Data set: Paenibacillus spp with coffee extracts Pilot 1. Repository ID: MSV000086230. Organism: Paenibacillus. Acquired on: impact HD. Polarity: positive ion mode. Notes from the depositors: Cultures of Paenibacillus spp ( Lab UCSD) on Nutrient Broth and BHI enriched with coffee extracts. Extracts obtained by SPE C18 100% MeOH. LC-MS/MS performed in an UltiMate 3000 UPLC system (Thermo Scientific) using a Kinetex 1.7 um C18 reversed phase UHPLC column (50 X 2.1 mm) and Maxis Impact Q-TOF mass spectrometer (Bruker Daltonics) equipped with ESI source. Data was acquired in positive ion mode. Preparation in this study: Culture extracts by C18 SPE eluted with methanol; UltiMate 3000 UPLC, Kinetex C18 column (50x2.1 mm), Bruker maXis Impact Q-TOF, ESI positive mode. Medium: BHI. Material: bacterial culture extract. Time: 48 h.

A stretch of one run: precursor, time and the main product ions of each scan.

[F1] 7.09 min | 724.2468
158.1269  2 / 200.9310  2 / 519.2569  3 / 607.3931  2 / 685.4365  100 / 686.4386  40 / 687.4485  7 / 703.4436  2 / 721.3931  2 / 722.4709  3 / 724.2452  26

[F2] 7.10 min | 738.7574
198.9518  8 / 214.9468  6 / 228.9662  5 / 254.9650  5 / 371.2220  5 / 496.3264  6 / 519.2538  16 / 520.2598  5 / 525.3486  5 / 583.3876  5 / 587.5477  7 / 723.9937  11 / 724.2458  19 / 724.4925  12 / 724.7564  12 / 735.4968  7 / 736.4822  5 / 738.7565  100

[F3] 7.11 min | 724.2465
172.9542  2 / 214.9486  4 / 240.9469  2 / 254.9668  3 / 519.2634  4 / 520.2619  2 / 583.3849  3 / 584.3958  2 / 587.5513  3 / 685.4385  100 / 686.4404  47 / 687.4433  8 / 721.2787  3 / 721.3781  2 / 724.2454  29

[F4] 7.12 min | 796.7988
104.9582  10 / 186.1005  8 / 214.9481  11 / 467.3086  8 / 493.3200  9 / 525.3464  9 / 670.4475  11 / 738.5131  7 / 738.7502  11 / 739.0032  10 / 753.0118  11 / 753.5173  8 / 765.5143  8 / 776.0251  8 / 793.5470  9 / 794.2115  10 / 794.5505  11 / 796.8019  100

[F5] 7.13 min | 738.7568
172.9541  6 / 198.9537  9 / 214.9447  8 / 438.2799  5 / 519.2532  25 / 583.3967  5 / 587.5414  7 / 612.9172  4 / 673.5093  4 / 723.9951  16 / 724.2397  33 / 724.4943  22 / 724.7466  13 / 724.9954  10 / 735.2586  6 / 735.7720  7 / 736.4769  5 / 738.7573  100

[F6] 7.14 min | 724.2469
228.9671  3 / 519.2529  5 / 587.5513  3 / 685.4364  100 / 686.4414  38 / 687.4417  8 / 721.4012  2 / 724.2476  35

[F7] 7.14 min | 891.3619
104.9584  1 / 186.9734  1 / 254.9648  1 / 383.2138  1 / 415.1396  6 / 416.1379  1 / 417.1599  1 / 499.1939  1 / 641.9255  1 / 848.0950  1 / 873.5941  1 / 877.8469  1 / 888.5926  1 / 889.3650  1 / 889.4606  1 / 891.3604  100

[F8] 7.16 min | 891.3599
226.9344  1 / 240.9482  1 / 383.2198  2 / 415.1348  5 / 416.1373  1 / 499.1964  1 / 500.1957  1 / 525.3511  1 / 587.5471  1 / 753.4623  1 / 848.0927  1 / 851.0726  1 / 888.0994  1 / 891.3609  100

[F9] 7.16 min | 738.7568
228.9625  5 / 240.9456  3 / 409.2574  6 / 438.2755  6 / 454.9601  5 / 519.2560  9 / 520.2565  5 / 587.5416  5 / 691.5089  4 / 699.4742  4 / 724.0002  10 / 724.2485  15 / 724.4967  19 / 724.7473  10 / 725.0025  5 / 735.4877  6 / 735.7441  4 / 738.7568  100

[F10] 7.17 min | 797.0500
254.9660  6 / 493.9835  7 / 724.4974  8 / 737.4946  6 / 738.5003  14 / 739.5049  7 / 750.5251  6 / 752.7592  5 / 753.2606  15 / 753.5194  9 / 760.5117  7 / 775.2756  6 / 794.1436  5 / 794.4390  6 / 794.5359  11 / 794.7252  5 / 795.5325  8 / 797.0480  100

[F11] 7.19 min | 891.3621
214.9488  1 / 229.1335  1 / 254.9658  1 / 383.2312  1 / 415.1320  4 / 416.1367  1 / 499.2040  1 / 825.5726  1 / 825.8115  2 / 859.6062  1 / 870.1035  1 / 873.3700  1 / 873.5817  1 / 873.8577  1 / 888.3703  1 / 888.7779  1 / 888.8598  1 / 891.3611  100

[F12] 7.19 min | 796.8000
228.9663  6 / 254.9611  6 / 396.9158  6 / 519.2516  5 / 723.9921  7 / 739.0060  6 / 739.2601  6 / 750.0129  6 / 753.0158  9 / 753.2672  13 / 753.5129  5 / 761.0114  5 / 764.2747  5 / 793.5201  6 / 793.5556  7 / 794.3420  6 / 794.5414  4 / 796.7983  100

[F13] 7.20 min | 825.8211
686.4432  18 / 786.2952  9 / 808.5596  10 / 811.0566  47 / 811.3096  85 / 811.5609  83 / 811.8080  45 / 812.0602  17 / 812.3193  13 / 822.0681  34 / 822.3182  59 / 822.5701  84 / 822.8192  66 / 823.0697  47 / 823.3252  24 / 823.5710  11 / 823.8182  9 / 825.8193  100

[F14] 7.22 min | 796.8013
228.9644  11 / 233.1553  6 / 254.9674  7 / 409.2536  6 / 474.3098  6 / 590.3889  6 / 724.5012  5 / 729.0018  7 / 738.7542  16 / 750.0310  5 / 753.0219  7 / 753.2635  8 / 753.5188  12 / 753.7628  6 / 778.7868  7 / 794.0483  8 / 794.5381  6 / 796.8023  100

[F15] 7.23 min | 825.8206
797.0536  8 / 797.3040  7 / 808.2998  9 / 811.0586  53 / 811.3088  49 / 811.5612  100 / 811.8141  62 / 812.0671  30 / 812.3177  13 / 812.5655  9 / 822.0604  20 / 822.3176  70 / 822.5674  65 / 822.8199  56 / 823.0646  23 / 823.3259  19 / 823.5651  13 / 825.8220  79

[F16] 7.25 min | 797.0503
240.9480  9 / 254.9636  5 / 438.2751  5 / 612.4113  5 / 724.7410  5 / 738.4998  5 / 739.0099  9 / 739.2691  5 / 753.0242  6 / 753.2649  11 / 753.5281  7 / 768.0281  6 / 779.0340  6 / 786.2927  5 / 786.5405  6 / 794.5422  10 / 795.5453  9 / 797.0496  100

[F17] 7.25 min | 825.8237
686.4417  16 / 764.5241  12 / 808.2986  14 / 808.5494  12 / 811.0638  45 / 811.3102  100 / 811.5623  91 / 811.8153  48 / 812.0640  35 / 812.3085  16 / 822.0588  20 / 822.3187  56 / 822.5682  78 / 822.8158  62 / 823.0710  26 / 823.3199  22 / 823.5630  21 / 825.8239  83

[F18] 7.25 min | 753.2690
198.9512  26 / 214.9446  14 / 435.2838  14 / 519.2603  29 / 685.4356  91 / 686.4424  25 / 687.4434  15 / 738.5026  56 / 738.7608  66 / 739.0103  81 / 739.2589  41 / 739.5067  19 / 749.5147  18 / 749.7637  61 / 750.0175  47 / 750.2648  39 / 750.5126  39 / 753.2687  100

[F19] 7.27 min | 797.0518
254.9641  12 / 377.2292  6 / 438.2849  6 / 454.9632  6 / 496.8224  6 / 739.0132  8 / 739.2662  6 / 753.0220  8 / 753.2713  11 / 753.5241  6 / 754.0042  6 / 760.5181  8 / 760.7703  11 / 793.5510  9 / 794.3384  8 / 794.5435  7 / 795.5345  10 / 797.0510  100

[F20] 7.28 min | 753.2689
198.9539  13 / 240.9480  12 / 519.2519  12 / 587.5475  12 / 685.4373  43 / 686.4391  16 / 687.4128  18 / 738.5125  33 / 738.7612  76 / 739.0091  40 / 739.2590  22 / 739.5047  15 / 749.5123  14 / 749.7648  38 / 750.0182  43 / 750.2666  27 / 750.5160  12 / 753.2689  100

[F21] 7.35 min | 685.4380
104.9561  1 / 172.9563  1 / 175.0073  1 / 184.8615  1 / 200.9307  1 / 214.9465  1 / 226.9316  1 / 228.9634  1 / 266.8764  1 / 519.2593  1 / 520.2621  1 / 683.4492  1 / 685.4376  100

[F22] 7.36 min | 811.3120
473.9730  4 / 532.3557  3 / 670.4555  3 / 738.7512  3 / 764.5305  3 / 796.5538  12 / 796.8038  13 / 797.0565  15 / 797.2996  9 / 797.5510  5 / 808.0522  4 / 808.3010  10 / 808.5544  7 / 808.8071  5 / 809.0533  5 / 809.3218  3 / 809.4427  3 / 811.3132  100

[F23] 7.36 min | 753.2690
88.0748  12 / 198.9523  11 / 254.9660  8 / 519.2568  16 / 670.4578  9 / 685.4385  43 / 686.4415  21 / 738.5073  38 / 738.7571  100 / 739.0085  58 / 739.2621  15 / 739.5129  15 / 749.5234  10 / 749.7634  27 / 750.0121  32 / 750.2673  31 / 750.5137  26 / 753.2702  83

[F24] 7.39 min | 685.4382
104.9605  1 / 186.9727  1 / 214.9463  1 / 228.9651  1 / 519.2612  2 / 683.4518  1 / 685.4379  100

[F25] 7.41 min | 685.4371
104.9577  1 / 172.9542  1 / 184.8677  1 / 186.9714  1 / 214.9480  1 / 228.9646  1 / 254.9621  1 / 519.2572  1 / 683.4266  1 / 685.4370  100

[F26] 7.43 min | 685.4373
172.9551  1 / 176.0429  1 / 186.9703  1 / 299.0491  1 / 519.2583  1 / 520.2626  1 / 553.4552  1 / 685.4373  100

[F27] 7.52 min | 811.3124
496.3268  2 / 641.4388  3 / 670.4538  3 / 739.0048  3 / 753.2715  3 / 764.2701  3 / 796.5507  8 / 796.8032  12 / 797.0504  16 / 797.2983  7 / 797.5535  6 / 808.0500  5 / 808.3036  10 / 808.5521  7 / 808.8006  4 / 809.0525  3 / 809.4534  2 / 811.3127  100

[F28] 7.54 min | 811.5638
409.2658  2 / 493.3209  2 / 554.3727  3 / 612.4212  2 / 753.2673  3 / 796.5513  10 / 796.8040  9 / 797.0486  15 / 797.3032  9 / 797.5488  7 / 797.8003  3 / 808.0532  5 / 808.3105  5 / 808.5500  6 / 808.8041  4 / 809.0533  2 / 809.5575  2 / 811.5625  100

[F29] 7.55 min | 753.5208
88.0757  8 / 214.9483  6 / 519.2611  13 / 587.5560  6 / 685.4385  37 / 686.4375  24 / 724.4976  6 / 738.5047  36 / 738.7551  56 / 739.0098  42 / 739.2603  35 / 739.5020  13 / 749.7665  18 / 750.0132  30 / 750.2641  19 / 750.5120  19 / 751.5116  6 / 753.5162  100

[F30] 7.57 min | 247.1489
107.0272  8 / 124.0562  100 / 125.0579  4 / 148.0586  17 / 165.0881  12

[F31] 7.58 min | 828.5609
766.5477  15 / 796.5532  8 / 796.8004  8 / 797.0511  9 / 808.3036  10 / 811.0578  49 / 811.3116  88 / 811.5622  82 / 811.8165  61 / 812.0645  33 / 812.3117  18 / 815.3091  8 / 825.5729  67 / 825.8254  100 / 826.0727  95 / 826.3232  87 / 826.5770  43 / 826.8218  17

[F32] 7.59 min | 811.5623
435.2810  3 / 438.2878  2 / 583.3896  3 / 641.4355  2 / 728.9993  2 / 764.5245  2 / 796.5502  7 / 796.7990  12 / 797.0509  12 / 797.2980  12 / 797.5535  6 / 797.8036  3 / 808.0499  5 / 808.3029  9 / 808.5526  9 / 808.8049  7 / 809.0469  2 / 811.5627  100

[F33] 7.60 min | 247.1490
107.0283  13 / 124.0560  100 / 125.0549  7 / 148.0597  16 / 165.0865  11

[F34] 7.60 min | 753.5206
88.0759  6 / 240.9486  6 / 519.2559  9 / 685.4404  31 / 686.4394  21 / 724.0015  7 / 738.5065  29 / 738.7581  53 / 739.0092  59 / 739.2555  22 / 739.5123  20 / 739.7565  7 / 749.7645  18 / 750.0156  30 / 750.2668  17 / 750.5212  16 / 750.7683  6 / 753.5178  100

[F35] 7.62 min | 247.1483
86.0610  4 / 107.0252  7 / 124.0555  100 / 125.0588  11 / 148.0589  27 / 149.0623  4 / 165.0875  13

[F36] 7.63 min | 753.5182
254.9702  7 / 519.2568  13 / 685.4373  50 / 686.4459  16 / 724.2631  10 / 724.5005  7 / 738.5090  36 / 738.7591  47 / 739.0095  46 / 739.2581  36 / 739.5108  19 / 749.5080  9 / 749.7650  20 / 750.0163  38 / 750.2646  20 / 750.5214  19 / 750.7695  8 / 753.5211  100

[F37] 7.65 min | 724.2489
685.4383  100 / 686.4417  40 / 687.4413  7 / 724.2490  18

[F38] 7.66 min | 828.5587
766.5496  8 / 796.5461  8 / 796.7999  8 / 797.2964  8 / 811.0591  47 / 811.3115  91 / 811.5638  78 / 811.8150  60 / 812.0599  28 / 812.3135  8 / 812.5649  8 / 825.3135  8 / 825.5739  49 / 825.8246  100 / 826.0742  92 / 826.3242  80 / 826.5787  29 / 826.8204  20

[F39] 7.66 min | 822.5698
670.4609  10 / 685.4392  52 / 686.4417  24 / 687.4414  9 / 738.5048  10 / 786.2982  14 / 808.3115  13 / 811.0591  30 / 811.3123  58 / 811.5646  44 / 811.8178  37 / 812.0562  9 / 819.0660  12 / 819.3160  31 / 819.5573  19 / 819.8154  20 / 820.0695  11 / 822.5672  100

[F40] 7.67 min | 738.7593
186.9740  3 / 254.9645  4 / 371.2282  3 / 416.2628  3 / 435.2845  3 / 519.2599  10 / 587.5558  3 / 641.4352  3 / 641.9346  3 / 724.0021  10 / 724.2516  16 / 724.4991  20 / 724.7464  7 / 725.0025  5 / 728.5062  4 / 735.5078  4 / 736.4960  3 / 738.7587  100

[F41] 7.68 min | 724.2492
240.9503  3 / 519.2550  2 / 685.4385  100 / 686.4440  44 / 687.4492  6 / 724.2477  22

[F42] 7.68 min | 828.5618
796.5511  8 / 796.8047  6 / 797.0509  14 / 797.2999  8 / 808.5679  7 / 811.0622  60 / 811.3138  100 / 811.5641  73 / 811.8156  49 / 812.0671  25 / 812.3168  11 / 825.3267  7 / 825.5757  52 / 825.8251  95 / 826.0753  95 / 826.3261  77 / 826.5760  41 / 826.8303  14

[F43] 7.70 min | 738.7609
186.9725  3 / 254.9676  4 / 438.2777  3 / 454.9622  3 / 496.3277  3 / 519.2568  11 / 520.2547  3 / 699.4782  3 / 723.9935  7 / 724.2456  12 / 724.5031  13 / 724.7575  6 / 724.9972  3 / 735.5186  3 / 735.7563  3 / 736.0921  4 / 736.2944  3 / 738.7610  100

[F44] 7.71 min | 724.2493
519.2607  3 / 685.4394  100 / 686.4435  47 / 687.4441  7 / 724.2501  19

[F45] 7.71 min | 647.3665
90.9414  1 / 104.9596  2 / 172.9531  3 / 176.0426  2 / 184.8656  1 / 186.9716  6 / 210.0239  1 / 214.9486  3 / 240.9512  2 / 244.1126  2 / 254.9640  2 / 339.0332  1 / 644.3069  2 / 645.3342  2 / 645.5430  1 / 647.3655  100

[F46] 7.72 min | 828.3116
796.5461  5 / 796.8004  5 / 797.0453  7 / 797.5530  5 / 808.0616  5 / 808.3083  5 / 811.0627  57 / 811.3147  77 / 811.5656  73 / 811.8183  55 / 812.0645  36 / 812.3198  19 / 812.5674  9 / 825.5757  48 / 825.8245  91 / 826.0753  100 / 826.3279  83 / 826.5775  39

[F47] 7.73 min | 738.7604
172.9569  4 / 186.9734  3 / 214.9479  3 / 409.2585  3 / 435.2878  3 / 467.3084  3 / 519.2651  6 / 520.2620  2 / 554.3670  3 / 612.4042  3 / 723.9977  7 / 724.2473  12 / 724.4938  13 / 724.7487  8 / 725.0021  3 / 735.5045  3 / 736.4993  2 / 738.7595  100

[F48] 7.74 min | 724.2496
519.2574  2 / 685.4389  100 / 686.4432  44 / 687.4478  8 / 703.4453  3 / 724.2490  23

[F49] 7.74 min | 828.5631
786.5377  6 / 796.5510  5 / 796.8083  7 / 797.0554  9 / 808.3197  5 / 811.0628  49 / 811.3148  87 / 811.5623  83 / 811.8147  54 / 812.0637  29 / 812.3181  17 / 812.5644  5 / 825.5732  52 / 825.8241  100 / 826.0768  95 / 826.3257  60 / 826.5761  35 / 826.8281  20

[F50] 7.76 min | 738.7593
240.9521  2 / 254.9632  3 / 435.2785  3 / 467.3061  3 / 496.3256  4 / 519.2558  4 / 520.2606  2 / 525.3413  4 / 583.3857  3 / 641.9445  2 / 723.9974  7 / 724.2444  11 / 724.4970  11 / 724.7515  8 / 724.9979  2 / 735.4917  4 / 736.2856  3 / 738.7593  100

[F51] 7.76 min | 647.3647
104.9594  3 / 158.9398  1 / 172.9521  2 / 175.0091  1 / 176.0407  3 / 184.8640  1 / 214.9458  3 / 240.9478  3 / 244.1114  2 / 254.9613  2 / 495.2706  1 / 519.2537  2 / 608.4187  3 / 609.4298  1 / 645.5217  1 / 647.3640  100

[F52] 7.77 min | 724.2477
240.9479  2 / 685.4385  100 / 686.4397  41 / 687.4475  7 / 721.4066  2 / 724.2486  16

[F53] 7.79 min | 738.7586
186.9722  4 / 254.9646  5 / 409.2600  3 / 467.3070  3 / 473.9793  3 / 493.3259  3 / 496.3232  4 / 519.2564  7 / 554.3727  3 / 641.4413  3 / 724.0009  9 / 724.2457  7 / 724.4966  16 / 724.7534  6 / 724.9938  3 / 735.4982  3 / 736.6940  3 / 738.7568  100

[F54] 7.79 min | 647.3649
64.9371  1 / 90.9398  2 / 104.9588  2 / 172.9525  2 / 184.8671  1 / 186.9702  2 / 188.9446  1 / 200.9304  2 / 214.9465  1 / 228.9644  1 / 240.9480  1 / 244.1049  1 / 608.4194  6 / 609.0084  1 / 609.4235  3 / 644.3549  1 / 645.4653  1 / 647.3632  100

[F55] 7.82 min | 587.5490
104.9579  7 / 132.9577  2 / 172.9549  4 / 175.0098  2 / 176.0455  1 / 186.9714  4 / 197.0531  2 / 226.8572  1 / 234.0979  1 / 514.4547  2 / 519.2587  42 / 520.2603  12 / 521.2584  1 / 584.2766  2 / 585.2879  2 / 585.4496  5 / 585.5293  2 / 587.5486  100

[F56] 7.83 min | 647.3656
104.9589  20 / 120.9564  4 / 132.9566  4 / 166.9819  7 / 172.9553  14 / 184.8643  7 / 186.9735  11 / 214.9486  6 / 226.9311  5 / 228.9622  4 / 240.9480  15 / 254.9670  10 / 266.8709  6 / 340.8699  4 / 608.4196  64 / 609.4209  26 / 645.5594  8 / 647.3675  100

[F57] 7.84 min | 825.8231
686.4430  17 / 738.7499  7 / 808.5575  8 / 811.0605  61 / 811.3127  84 / 811.5650  86 / 811.8135  50 / 812.0650  38 / 812.3189  16 / 812.8177  6 / 822.0674  24 / 822.3196  65 / 822.5700  78 / 822.8170  53 / 823.0679  28 / 823.3198  23 / 823.5648  17 / 825.8237  100

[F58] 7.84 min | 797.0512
172.9523  6 / 738.4992  8 / 738.7569  14 / 739.0063  14 / 739.2595  9 / 739.5107  7 / 753.0206  16 / 753.2661  16 / 753.5235  16 / 753.7704  9 / 754.0165  9 / 764.0289  8 / 779.0341  8 / 793.5429  6 / 794.1346  8 / 794.3375  7 / 795.5482  7 / 797.0516  100

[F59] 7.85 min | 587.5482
64.9394  1 / 90.9413  2 / 104.9594  3 / 176.0394  3 / 184.8653  2 / 186.9707  5 / 209.9250  1 / 254.9664  2 / 273.1253  1 / 299.1060  1 / 474.3111  2 / 514.4558  2 / 519.2585  35 / 520.2617  9 / 521.2680  2 / 585.4487  10 / 585.5367  2 / 587.5469  100

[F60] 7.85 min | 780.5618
116.1099  3 / 172.9524  3 / 254.9644  3 / 524.3143  14 / 538.3308  10 / 738.5048  6 / 738.7570  17 / 739.0120  17 / 739.2640  7 / 760.5366  3 / 764.2667  6 / 764.7759  3 / 767.5247  3 / 768.0359  3 / 778.5385  4 / 778.7906  3 / 779.0361  4 / 780.5621  100

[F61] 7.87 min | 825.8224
686.4365  11 / 808.2983  8 / 811.0604  62 / 811.3122  99 / 811.5606  85 / 811.8157  50 / 812.0632  39 / 812.3154  17 / 812.5650  9 / 822.0708  23 / 822.3182  57 / 822.5684  64 / 822.8188  50 / 823.0685  36 / 823.3185  21 / 823.5647  12 / 823.8199  7 / 825.8221  100

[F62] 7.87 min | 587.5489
90.9420  2 / 104.9592  4 / 134.9722  2 / 172.9555  7 / 176.0402  3 / 184.8680  2 / 186.9720  5 / 214.9518  2 / 334.8695  2 / 474.3081  5 / 519.2566  50 / 520.2584  10 / 521.2728  3 / 585.3086  2 / 585.4524  12 / 585.5289  2 / 587.5482  100

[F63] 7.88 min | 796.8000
172.9562  7 / 254.9646  9 / 554.3719  9 / 738.5063  11 / 738.7604  9 / 739.0073  15 / 739.2621  12 / 750.0197  12 / 753.0059  13 / 753.2656  32 / 753.5201  22 / 753.7662  8 / 754.0222  14 / 793.5405  8 / 794.3372  11 / 794.5399  11 / 794.7322  7 / 796.8050  100

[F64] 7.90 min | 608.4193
104.9577  7 / 166.9831  2 / 172.9569  3 / 175.0097  3 / 186.9724  3 / 214.9480  4 / 228.9620  2 / 240.9494  4 / 254.9721  2 / 299.2915  2 / 310.2978  2 / 606.4191  2 / 608.4191  100

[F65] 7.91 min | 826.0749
686.4409  7 / 803.5552  7 / 808.3024  5 / 808.5537  6 / 811.0615  55 / 811.3114  80 / 811.5619  86 / 811.8146  56 / 812.0626  31 / 812.3194  13 / 822.0687  6 / 822.3198  48 / 822.5678  53 / 822.8190  47 / 823.0687  26 / 823.3180  17 / 823.5692  8 / 826.0729  100

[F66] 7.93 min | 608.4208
104.9604  2 / 158.9370  2 / 160.9906  2 / 172.9527  3 / 175.0087  2 / 176.0413  6 / 184.8658  2 / 186.9724  4 / 214.9463  2 / 228.9633  3 / 237.0891  2 / 240.9485  4 / 254.9667  2 / 283.2473  3 / 605.3727  3 / 605.5189  2 / 608.4196  100

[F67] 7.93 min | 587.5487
90.9404  2 / 104.9592  7 / 158.9378  2 / 172.9545  6 / 176.0403  3 / 186.9722  6 / 240.9492  2 / 254.9625  2 / 359.2032  2 / 418.2500  2 / 519.2577  45 / 520.2622  13 / 521.2585  4 / 584.2699  3 / 584.3069  2 / 585.4467  31 / 585.5371  2 / 587.5475  100

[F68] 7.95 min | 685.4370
90.9418  1 / 172.9563  1 / 186.9722  1 / 240.9474  1 / 254.9678  1 / 519.2585  1 / 520.2592  1 / 647.3668  1 / 685.4354  100

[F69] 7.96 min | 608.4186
64.9362  6 / 90.9401  4 / 104.9578  10 / 132.9574  5 / 158.9370  7 / 162.0231  5 / 172.9543  11 / 176.0428  12 / 186.9697  15 / 214.9473  11 / 240.9453  9 / 254.9623  9 / 349.1903  5 / 605.5493  5 / 606.3044  4 / 606.4463  5 / 606.5269  4 / 608.4168  100

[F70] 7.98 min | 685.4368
519.2529  1 / 685.4359  100

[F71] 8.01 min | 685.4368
186.9742  1 / 240.9474  1 / 519.2582  1 / 647.3621  1 / 685.4373  100

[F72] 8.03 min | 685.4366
186.9703  1 / 240.9506  1 / 519.2551  1 / 685.4360  100

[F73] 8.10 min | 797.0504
524.3186  9 / 525.3398  6 / 738.7595  14 / 739.0089  9 / 739.2588  9 / 753.0161  19 / 753.2723  25 / 753.5129  17 / 753.7579  10 / 754.0270  7 / 764.5154  7 / 778.7925  9 / 779.0392  7 / 793.5380  9 / 794.1230  6 / 794.3328  7 / 794.5799  100 / 797.0479  80

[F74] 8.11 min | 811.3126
467.3000  3 / 493.3225  2 / 493.6559  3 / 525.3461  2 / 583.3914  3 / 729.0049  2 / 764.2775  2 / 764.5270  3 / 796.5499  4 / 796.8018  6 / 797.0489  5 / 797.3081  6 / 797.5501  3 / 808.0520  4 / 808.3049  4 / 808.5516  6 / 808.8082  4 / 811.3123  100
